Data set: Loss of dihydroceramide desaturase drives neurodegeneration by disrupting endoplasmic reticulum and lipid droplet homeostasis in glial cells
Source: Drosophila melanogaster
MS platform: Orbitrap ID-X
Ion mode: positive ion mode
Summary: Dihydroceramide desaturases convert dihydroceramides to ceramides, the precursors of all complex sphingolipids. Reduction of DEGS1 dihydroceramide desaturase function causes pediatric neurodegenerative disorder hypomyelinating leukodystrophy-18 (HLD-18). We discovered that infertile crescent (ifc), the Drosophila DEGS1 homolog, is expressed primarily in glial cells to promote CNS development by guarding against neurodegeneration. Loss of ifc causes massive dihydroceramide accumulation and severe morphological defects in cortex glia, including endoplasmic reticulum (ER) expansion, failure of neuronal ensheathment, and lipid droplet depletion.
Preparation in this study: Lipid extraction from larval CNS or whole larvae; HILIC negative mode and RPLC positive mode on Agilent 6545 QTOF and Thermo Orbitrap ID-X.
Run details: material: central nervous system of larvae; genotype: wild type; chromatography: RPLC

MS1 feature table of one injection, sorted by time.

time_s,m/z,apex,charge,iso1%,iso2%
962,717.562,1.6e5,-,-,-
962,717.555,1.5e5,-,-,-
962,1093.754,1.4e5,-,-,-
962,741.513,7.3e4,-,-,-
962,1104.744,6.9e4,-,-,-
962,1475.086,6.8e4,1,46,-
962,1463.086,4.2e4,1,80,-
962,1454.519,1.7e5,1,68,17
962,782.569,1.0e5,-,-,-
962,730.538,9.8e4,-,-,-
962,774.575,8.8e4,-,-,-
962,1462.503,8.0e4,2,94,-
962,1469.985,7.3e4,-,-,-
962,1451.510,6.6e4,2,91,-
962,1466.513,5.1e4,-,-,-
962,1105.247,4.2e4,-,-,-
963,789.611,1.6e5,-,-,-
963,805.633,1.3e5,-,-,-
963,1443.024,5.1e4,-,-,-
963,1463.505,4.9e4,-,-,-
963,736.498,4.4e4,-,-,-
963,894.493,4.0e4,-,-,-
963,582.473,1.9e5,1,42,-
963,783.566,8.6e4,-,-,-
963,1444.530,7.8e4,-,-,-
963,784.496,4.9e4,-,-,-
963,811.603,4.8e4,-,-,-
963,1445.032,4.3e4,-,-,-
963,1094.255,9.5e4,1,25,-
964,638.608,2.0e5,-,-,-
964,760.559,1.9e5,1,33,-
964,659.492,9.5e4,2,73,-
964,1144.771,7.0e4,1,61,36
964,1465.006,6.0e4,2,178,-
964,553.390,4.9e4,-,-,-
964,754.477,2.7e5,1,43,-
964,1475.999,2.2e5,1,86,-
964,732.613,2.1e5,1,62,13
964,667.491,1.4e5,-,-,-
964,915.471,1.2e5,-,-,-
